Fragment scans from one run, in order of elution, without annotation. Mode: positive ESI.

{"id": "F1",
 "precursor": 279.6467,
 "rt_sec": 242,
 "mz_array": [86.095,107.084,118.918,124.999,131.028,136.930,147.107,149.010,151.022,166.063,167.047,180.953,184.074,190.043,190.966,193.124,208.045,220.073,221.080,224.079,228.975,228.996,240.040,240.098,241.099,255.001,263.237,271.716],
 "intensity_array": [19,15,22,48,15,25,16,30,18,17,21,22,100,14,14,15,18,19,15,18,21,15,16,86,24,15,17,27]}

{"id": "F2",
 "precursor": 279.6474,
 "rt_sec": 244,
 "mz_array": [119.079,120.081,124.977,124.998,138.865,154.940,177.016,182.033,184.040,184.078,185.069,190.962,193.085,199.973,210.963,218.027,221.226,225.015,230.182,231.962,236.986,240.099,243.041,246.985,254.965,258.099,262.224,268.124],
 "intensity_array": [21,28,28,27,22,23,24,23,22,77,22,27,36,21,22,29,22,35,36,26,29,100,24,32,30,26,24,33]}

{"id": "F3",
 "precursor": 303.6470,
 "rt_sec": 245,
 "mz_array": [104.103,105.072,106.118,130.025,134.003,136.932,151.071,177.011,181.038,184.070,188.986,189.021,190.964,192.954,195.020,210.956,216.980,233.089,240.093,241.074,244.940,248.100,256.261,257.046,260.211,276.901,295.145,299.128],
 "intensity_array": [22,27,37,24,29,26,16,23,17,100,15,24,33,38,22,21,22,15,96,29,24,18,50,18,35,17,22,24]}

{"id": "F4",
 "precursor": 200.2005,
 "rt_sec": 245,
 "mz_array": [81.068,128.947,135.010,153.066,158.959,159.095,176.976,177.018,188.977,190.015,200.202],
 "intensity_array": [4,5,6,5,4,3,4,6,6,5,100]}

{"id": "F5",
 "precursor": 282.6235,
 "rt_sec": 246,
 "mz_array": [85.063,89.059,93.069,95.085,105.069,118.925,123.118,129.055,131.003,136.928,139.082,140.929,143.087,149.013,151.043,154.946,167.037,172.946,190.958,194.957,207.864,216.961,225.039,236.980,237.145,240.097,251.999,263.162],
 "intensity_array": [35,34,69,43,43,66,32,30,31,100,42,32,30,31,30,91,29,52,79,34,31,34,32,30,47,29,32,47]}

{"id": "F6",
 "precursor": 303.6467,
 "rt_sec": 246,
 "mz_array": [131.002,132.005,136.933,148.036,154.940,163.025,166.065,180.956,184.067,192.959,202.955,210.972,220.098,220.974,226.014,237.086,246.984,259.122,262.916,264.727,265.750,274.889,280.161],
 "intensity_array": [45,42,38,33,64,55,31,51,100,55,55,42,44,45,55,33,42,84,36,58,24,36,55]}

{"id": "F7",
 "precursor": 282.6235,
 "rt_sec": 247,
 "mz_array": [81.071,83.085,97.102,111.983,118.917,119.011,131.002,136.007,136.931,140.924,151.039,154.940,172.954,173.061,174.954,180.962,202.047,210.891,214.972,230.975,231.040,241.098,246.985,275.100],
 "intensity_array": [24,40,40,30,34,33,22,23,72,31,23,100,61,24,29,21,37,31,17,22,32,22,52,21]}

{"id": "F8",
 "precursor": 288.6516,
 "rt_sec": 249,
 "mz_array": [86.093,104.107,125.002,146.971,167.034,169.016,170.914,176.034,184.073,184.996,185.082,189.030,197.026,211.982,213.049,214.939,226.937,232.958,237.994,239.995,240.098,241.101,256.000,258.019,268.008,270.969,280.150,287.131],
 "intensity_array": [20,26,12,14,14,11,10,12,100,13,12,13,11,13,12,46,10,12,37,12,56,11,47,12,11,13,25,12]}

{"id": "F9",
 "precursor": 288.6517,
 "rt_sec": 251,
 "mz_array": [79.055,95.083,104.108,109.103,136.930,147.117,166.997,170.910,180.959,181.028,184.074,188.921,190.960,214.905,214.942,216.979,225.017,228.207,240.098,252.955,253.072,256.006,263.214,269.988,270.963,274.009,276.055,287.142],
 "intensity_array": [23,59,75,31,30,19,19,58,26,21,100,54,20,20,53,22,18,23,82,37,27,65,19,38,31,20,25,25]}

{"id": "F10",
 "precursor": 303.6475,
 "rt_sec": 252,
 "mz_array": [77.040,86.094,91.053,104.106,105.068,112.991,113.970,118.919,124.998,139.032,154.940,155.005,167.045,180.955,181.016,184.038,184.074,185.081,197.017,198.970,216.976,240.100,267.123,280.036,288.971,290.160,300.119],
 "intensity_array": [13,14,20,67,16,17,18,41,30,12,12,13,31,19,15,12,100,12,14,14,17,24,12,20,14,13,13]}

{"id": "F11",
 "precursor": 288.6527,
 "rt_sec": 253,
 "mz_array": [83.087,85.052,104.109,123.117,136.928,149.135,170.915,184.074,185.077,206.921,209.019,213.944,216.979,223.015,227.200,228.210,231.043,237.994,240.096,240.957,253.984,256.002,258.006,261.132,272.015,281.103,283.118,287.127],
 "intensity_array": [21,24,27,20,64,26,41,100,25,21,30,22,24,25,53,22,20,29,48,25,20,36,22,40,21,23,22,25]}

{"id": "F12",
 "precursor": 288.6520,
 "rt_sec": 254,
 "mz_array": [81.071,107.087,134.989,136.933,149.010,162.927,170.913,173.097,175.023,183.171,198.897,202.019,227.201,231.066,235.864,240.100,241.101,255.004,255.997,258.020,261.127,264.298,264.877,287.087,287.139],
 "intensity_array": [30,26,18,22,25,24,25,20,19,17,22,22,100,16,22,68,33,18,38,19,20,22,20,17,39]}

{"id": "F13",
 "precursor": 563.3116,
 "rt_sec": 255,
 "mz_array": [86.096,104.107,105.105,125.001,146.984,161.132,166.064,168.078,172.879,184.073,258.108,300.137,348.020,367.192,385.282,457.700,485.774,495.155,502.328,503.191,507.253,508.265,521.204,531.237,550.327,551.326,561.284,563.317],
 "intensity_array": [4,37,4,10,2,3,5,2,3,100,3,2,2,3,2,3,2,2,3,3,21,2,3,3,10,3,3,28]}

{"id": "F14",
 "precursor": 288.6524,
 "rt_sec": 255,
 "mz_array": [95.087,116.072,125.002,136.927,139.032,161.096,172.957,180.957,184.075,198.967,210.098,220.928,226.944,234.069,238.932,240.098,241.059,241.101,243.143,256.000,267.850,268.143,277.162,278.110,279.838,280.122,285.106,287.135],
 "intensity_array": [29,14,26,20,31,13,17,24,100,34,16,15,15,21,14,58,17,14,15,38,26,18,31,14,18,21,16,28]}

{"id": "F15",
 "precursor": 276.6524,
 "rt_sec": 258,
 "mz_array": [88.049,115.940,131.002,132.978,140.182,147.864,154.942,181.024,184.066,198.965,212.926,214.936,217.951,217.992,226.014,229.999,233.068,240.100,256.000,257.268,268.151,273.004,274.018],
 "intensity_array": [38,25,52,35,49,25,38,29,46,35,29,67,59,27,38,19,35,100,43,52,40,33,27]}

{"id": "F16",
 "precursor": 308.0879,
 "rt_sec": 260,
 "mz_array": [77.006,82.024,104.106,163.062,166.067,167.042,206.956,222.761,232.083,240.097,252.124,262.041,263.206,267.065,268.886,270.004,276.910,277.151,285.074,286.069,286.166,288.923,291.196,297.164,303.084,303.186,304.083,308.088],
 "intensity_array": [12,15,29,16,12,13,13,12,11,16,16,13,17,11,12,12,16,22,100,11,12,14,12,17,66,12,26,39]}

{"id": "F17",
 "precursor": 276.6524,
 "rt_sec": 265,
 "mz_array": [113.992,130.998,136.930,147.068,149.011,158.036,163.015,163.035,165.026,166.134,181.956,184.072,188.925,190.961,198.976,201.041,207.997,210.970,214.941,229.982,240.026,240.098,240.236,246.983,256.001,268.157,273.004,274.251],
 "intensity_array": [48,38,74,30,67,100,30,36,35,32,41,48,52,36,45,41,39,98,88,36,36,64,44,42,36,61,58,39]}

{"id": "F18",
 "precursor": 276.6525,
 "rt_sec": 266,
 "mz_array": [86.096,118.926,124.987,135.922,158.031,162.948,164.983,179.048,180.957,184.074,196.921,210.965,214.938,228.987,233.114,237.989,240.958,244.025,254.993,255.129,256.000,275.112],
 "intensity_array": [19,15,24,23,19,18,26,28,27,100,16,20,18,20,15,18,20,18,27,31,41,14]}

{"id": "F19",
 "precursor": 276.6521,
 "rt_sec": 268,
 "mz_array": [85.101,95.061,118.914,124.999,139.031,150.039,165.030,166.064,180.953,184.071,212.989,214.932,228.979,255.998,267.857,267.913,268.149,275.130],
 "intensity_array": [75,100,27,67,78,69,29,47,33,31,75,57,78,45,80,78,86,37]}

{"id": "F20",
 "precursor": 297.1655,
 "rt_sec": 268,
 "mz_array": [84.089,85.098,105.109,112.991,131.970,169.120,184.069,188.926,196.926,206.929,211.792,214.935,232.952,237.991,239.236,240.956,252.954,255.965,256.003,257.017,268.148,270.956,274.017,276.874,277.159,284.138,284.846,286.154],
 "intensity_array": [27,23,15,29,19,17,26,25,15,16,17,17,22,48,41,22,45,15,100,18,22,23,29,16,26,16,16,28]}

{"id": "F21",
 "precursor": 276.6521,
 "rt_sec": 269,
 "mz_array": [86.098,95.081,118.918,131.003,162.946,174.102,184.072,216.978,218.089,226.017,226.939,229.114,232.945,233.008,236.974,239.218,240.101,244.018,251.081,254.969,254.994,256.003,267.777,268.145,274.008,275.106],
 "intensity_array": [59,61,50,59,80,66,91,48,39,41,57,57,39,73,43,43,55,68,48,82,100,75,57,55,100,59]}

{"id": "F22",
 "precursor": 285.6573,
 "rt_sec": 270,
 "mz_array": [104.104,125.001,158.040,162.808,162.944,163.090,167.020,167.043,168.863,171.003,172.948,180.939,184.074,198.965,206.041,213.017,228.977,246.982,284.123],
 "intensity_array": [51,95,85,46,63,29,41,80,29,68,80,44,95,100,49,59,66,56,71]}

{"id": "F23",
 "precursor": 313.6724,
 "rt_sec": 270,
 "mz_array": [99.059,104.113,119.001,131.004,136.928,149.047,149.060,154.936,157.024,158.042,170.917,181.029,184.072,185.082,201.025,207.055,210.968,217.991,228.981,237.992,240.100,254.006,254.997,268.146,271.966,274.010,277.154,279.148],
 "intensity_array": [12,22,12,32,13,15,15,20,17,17,17,19,51,18,15,14,23,13,31,19,45,26,13,31,13,20,100,27]}

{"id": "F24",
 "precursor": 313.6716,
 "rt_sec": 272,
 "mz_array": [95.084,105.106,121.100,125.002,131.004,176.971,184.074,192.955,193.960,195.233,196.928,210.967,216.982,235.047,237.992,240.100,248.896,249.222,254.012,268.148,277.154,278.171,283.096,286.154,287.156,295.191,312.032,313.673],
 "intensity_array": [10,15,12,11,12,9,58,13,11,12,14,12,12,12,9,10,10,14,11,10,54,15,12,12,9,9,9,100]}

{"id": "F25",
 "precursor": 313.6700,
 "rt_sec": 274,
 "mz_array": [76.929,104.105,112.987,149.016,154.950,158.134,162.821,162.954,184.075,185.082,212.949,240.104,255.998,258.034,267.865,268.143,277.154,279.153,284.847,285.849,286.157,286.314,293.127,300.149,301.195,302.929,312.064,313.672],
 "intensity_array": [4,4,5,5,6,6,5,6,7,5,4,13,7,4,5,6,41,6,6,7,8,7,5,5,7,7,6,100]}

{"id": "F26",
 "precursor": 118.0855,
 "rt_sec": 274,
 "mz_array": [76.922,118.085],
 "intensity_array": [8,100]}

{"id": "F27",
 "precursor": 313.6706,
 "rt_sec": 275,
 "mz_array": [85.103,99.042,104.105,112.995,114.978,125.005,149.058,163.826,167.017,180.960,184.072,187.943,188.925,214.947,235.033,240.100,254.996,255.074,258.045,274.936,276.871,277.159,285.144,285.174,286.159,297.162,305.155,313.669],
 "intensity_array": [5,4,13,7,5,6,4,5,7,7,7,4,7,7,6,10,4,5,4,5,4,19,5,6,25,12,5,100]}

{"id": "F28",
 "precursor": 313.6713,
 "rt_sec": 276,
 "mz_array": [125.002,136.931,167.022,169.941,172.948,174.912,180.957,184.055,184.075,185.073,198.965,210.975,214.096,224.952,226.017,228.974,233.117,240.102,243.159,256.003,268.147,273.059,277.151,288.979,290.990,295.162,305.138,313.672],
 "intensity_array": [19,9,14,12,9,9,10,10,47,15,10,10,10,10,12,10,12,19,12,17,12,10,37,9,10,10,17,100]}

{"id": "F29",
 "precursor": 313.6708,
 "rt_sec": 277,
 "mz_array": [95.087,104.110,118.919,131.005,150.041,167.046,170.895,172.953,183.092,184.073,190.962,194.006,199.971,210.961,214.942,228.974,235.047,237.000,238.059,240.101,253.968,267.224,274.004,277.153,286.157,294.147,312.158,313.673],
 "intensity_array": [9,7,7,10,10,18,10,10,10,22,7,8,7,8,8,12,8,9,9,12,8,10,7,38,8,8,8,100]}

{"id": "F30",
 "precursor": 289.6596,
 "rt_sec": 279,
 "mz_array": [99.070,114.001,118.075,121.099,133.088,165.037,167.024,176.997,181.021,184.070,194.998,210.969,214.937,220.931,227.201,228.981,235.056,237.985,240.104,244.028,253.153,256.000,261.101,267.889,269.979,277.156,279.167,286.154],
 "intensity_array": [18,19,44,19,18,25,19,22,15,54,15,21,25,20,38,29,18,18,68,26,36,17,18,29,19,72,25,100]}

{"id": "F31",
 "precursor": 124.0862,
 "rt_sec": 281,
 "mz_array": [100.033,124.087],
 "intensity_array": [14,100]}

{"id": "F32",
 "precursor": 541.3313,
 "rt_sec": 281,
 "mz_array": [86.094,104.106,146.975,184.070,197.972,205.145,246.825,288.952,299.092,339.287,349.027,419.179,455.458,473.947,475.208,483.246,485.159,485.262,486.204,486.271,498.479,511.795,518.512,519.002,523.363,533.870,534.691,541.329],
 "intensity_array": [5,40,4,9,3,4,4,3,3,10,4,3,3,3,5,5,4,100,4,10,3,5,4,8,5,4,3,69]}

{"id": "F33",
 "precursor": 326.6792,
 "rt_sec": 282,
 "mz_array": [82.944,89.063,95.017,112.987,148.998,154.943,159.113,162.949,172.956,175.147,184.076,198.968,203.046,214.940,222.996,226.013,228.101,228.964,234.990,240.099,266.087,279.878,280.887,281.172,286.146,289.135,290.156,310.925],
 "intensity_array": [27,30,23,38,23,24,34,24,34,32,41,23,18,18,29,29,24,23,27,22,19,25,15,62,23,23,100,17]}

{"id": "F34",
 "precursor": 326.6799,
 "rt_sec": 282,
 "mz_array": [80.947,97.104,111.108,136.928,153.007,154.941,168.869,184.073,186.827,214.941,221.098,226.015,237.116,251.040,252.872,264.135,268.863,273.143,274.035,286.984,289.315,290.157,300.085,318.182,323.049],
 "intensity_array": [19,25,18,13,20,14,13,15,11,15,16,11,23,19,13,19,19,22,17,28,14,100,27,23,19]}

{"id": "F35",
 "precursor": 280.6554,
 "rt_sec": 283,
 "mz_array": [80.945,81.071,86.092,90.974,93.072,97.088,99.042,104.105,130.999,138.930,162.950,165.902,180.955,181.158,192.993,198.972,216.971,222.872,235.094,238.086,239.042,240.099,242.114,254.987,266.927],
 "intensity_array": [61,44,44,31,44,70,52,87,93,31,100,35,50,35,41,35,30,33,31,41,26,78,46,48,39]}

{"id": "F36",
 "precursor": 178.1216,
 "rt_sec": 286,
 "mz_array": [91.055,101.005,119.055,134.013,137.097,151.007,153.963,167.022,178.120],
 "intensity_array": [9,15,6,5,9,7,5,5,100]}

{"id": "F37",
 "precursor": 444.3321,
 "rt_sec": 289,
 "mz_array": [160.060,166.976,174.073,186.994,207.051,208.838,216.979,221.032,225.035,241.885,260.849,262.962,266.914,270.212,272.184,280.097,286.194,290.184,312.196,312.887,332.184,339.232,343.221,360.896,383.257,386.016,410.876,444.329],
 "intensity_array": [92,12,11,10,10,9,11,10,9,12,16,12,9,15,12,11,9,24,10,15,12,10,13,17,12,11,13,100]}

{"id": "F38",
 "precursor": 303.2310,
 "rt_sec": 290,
 "mz_array": [86.095,105.067,120.093,121.102,133.093,145.101,146.107,149.011,153.085,164.152,166.004,170.105,187.149,189.159,197.134,201.125,201.167,202.055,212.241,219.143,226.939,230.024,231.941,248.951,249.028,285.217,290.163,303.235],
 "intensity_array": [10,10,10,10,12,14,10,15,10,13,18,10,13,21,10,19,18,15,10,10,16,15,12,13,11,13,21,100]}

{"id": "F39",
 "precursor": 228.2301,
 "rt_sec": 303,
 "mz_array": [88.073,90.973,116.107,171.059,190.042,191.145,228.230],
 "intensity_array": [11,8,8,7,8,8,100]}

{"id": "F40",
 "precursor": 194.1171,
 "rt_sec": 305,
 "mz_array": [117.032,131.005,134.070,135.047,140.992,149.006,152.009,155.971,170.048,179.145,194.119],
 "intensity_array": [12,26,9,16,5,8,5,13,14,8,100]}

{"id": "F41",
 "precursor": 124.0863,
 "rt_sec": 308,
 "mz_array": [123.087,124.039,124.084,124.119],
 "intensity_array": [10,23,100,11]}

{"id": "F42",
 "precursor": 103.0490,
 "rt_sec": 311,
 "mz_array": [79.018,88.021,97.028,97.973,98.057,98.099,100.033,103.050],
 "intensity_array": [100,80,93,10,7,9,14,15]}

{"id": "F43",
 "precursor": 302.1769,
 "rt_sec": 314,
 "mz_array": [81.071,118.918,133.084,158.930,180.008,184.009,184.074,184.803,185.023,185.081,188.086,190.018,223.089,227.207,228.978,233.971,240.099,257.889,265.217,279.865,282.161,282.251,291.172,291.347,297.678,298.800,299.676,300.170],
 "intensity_array": [35,31,26,27,43,44,100,23,35,60,26,24,23,33,24,34,95,27,33,34,28,31,44,27,30,23,32,32]}

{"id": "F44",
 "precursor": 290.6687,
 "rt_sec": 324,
 "mz_array": [85.102,95.086,113.999,118.920,123.118,124.998,134.984,136.929,141.000,154.939,157.020,161.044,182.118,184.074,193.852,210.972,214.928,216.981,233.057,233.961,238.965,256.000,261.167,271.982,274.083,281.139,282.144,289.099],
 "intensity_array": [58,42,81,60,56,58,67,79,40,42,67,72,53,51,100,58,56,65,60,49,49,86,74,67,53,60,53,44]}

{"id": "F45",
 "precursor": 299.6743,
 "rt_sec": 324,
 "mz_array": [95.048,104.107,118.914,124.997,150.079,154.945,160.993,163.110,172.948,184.071,185.078,198.967,209.228,210.970,216.974,224.103,228.984,229.149,243.160,246.989,279.145,282.166,283.171,289.982,291.168,291.903,295.129,299.673],
 "intensity_array": [11,46,12,18,12,8,11,13,7,22,8,23,9,26,14,7,20,8,13,11,10,12,11,6,39,8,6,100]}

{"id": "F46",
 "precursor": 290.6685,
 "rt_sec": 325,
 "mz_array": [95.086,97.100,118.925,158.042,166.063,167.011,169.047,171.006,173.015,180.971,184.073,185.079,190.097,192.952,196.933,196.952,198.107,199.978,228.985,237.986,246.994,255.939,258.044,267.284,272.951,274.006,282.131,289.122],
 "intensity_array": [47,28,39,31,57,32,40,25,44,51,100,31,39,28,28,32,28,25,33,39,28,39,26,47,40,29,42,25]}

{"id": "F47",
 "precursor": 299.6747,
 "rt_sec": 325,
 "mz_array": [131.001,131.087,136.927,147.115,164.015,180.957,184.077,188.110,198.964,199.972,205.194,208.981,210.971,217.988,224.102,228.982,244.029,255.160,269.982,280.240,282.168,283.178,286.278,289.727,291.168,291.351,296.050,298.172],
 "intensity_array": [29,27,24,27,24,100,88,29,56,20,28,27,46,33,21,72,32,27,29,34,49,20,38,24,58,29,21,24]}

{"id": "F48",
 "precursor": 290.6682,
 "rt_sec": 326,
 "mz_array": [104.107,168.044,184.073,188.890,197.018,201.032,214.946,228.979,229.122,234.984,240.100,240.959,249.187,252.956,254.998,256.006,267.174,270.970,275.206,281.904,282.162,282.323,287.962],
 "intensity_array": [61,59,100,41,59,30,39,41,44,30,39,33,28,41,36,33,52,38,38,49,48,48,38]}

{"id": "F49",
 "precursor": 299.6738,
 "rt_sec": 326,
 "mz_array": [89.055,104.109,112.989,124.999,133.066,136.929,155.010,157.180,157.845,162.943,167.025,174.951,180.954,184.072,208.013,210.966,216.979,218.972,228.978,240.048,240.099,247.238,263.213,267.276,290.880,291.174,294.015],
 "intensity_array": [19,23,19,21,26,16,17,10,12,21,21,23,14,100,16,11,23,16,17,17,27,17,15,18,20,38,34]}

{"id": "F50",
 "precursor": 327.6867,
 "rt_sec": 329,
 "mz_array": [85.096,104.106,121.104,158.041,162.056,167.047,178.982,184.076,210.970,226.070,236.961,237.222,267.039,281.890,282.171,290.874,291.174,292.176,296.058,298.839,298.933,299.675,300.679,306.667,309.192,323.349,326.185,327.686],
 "intensity_array": [9,20,9,10,12,12,10,23,9,9,10,10,10,13,21,9,60,12,11,11,11,56,19,9,11,11,11,100]}

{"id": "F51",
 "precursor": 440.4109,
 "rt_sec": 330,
 "mz_array": [83.087,85.064,103.095,139.148,162.099,206.070,248.964,264.044,283.263,287.914,300.290,301.265,319.247,340.327,341.322,401.220,411.212,440.412],
 "intensity_array": [8,11,9,7,6,10,8,5,12,7,10,6,4,27,31,4,4,100]}

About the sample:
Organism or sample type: Mus musculus
MS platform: maXis
Health: autism spectrum disorder model
Data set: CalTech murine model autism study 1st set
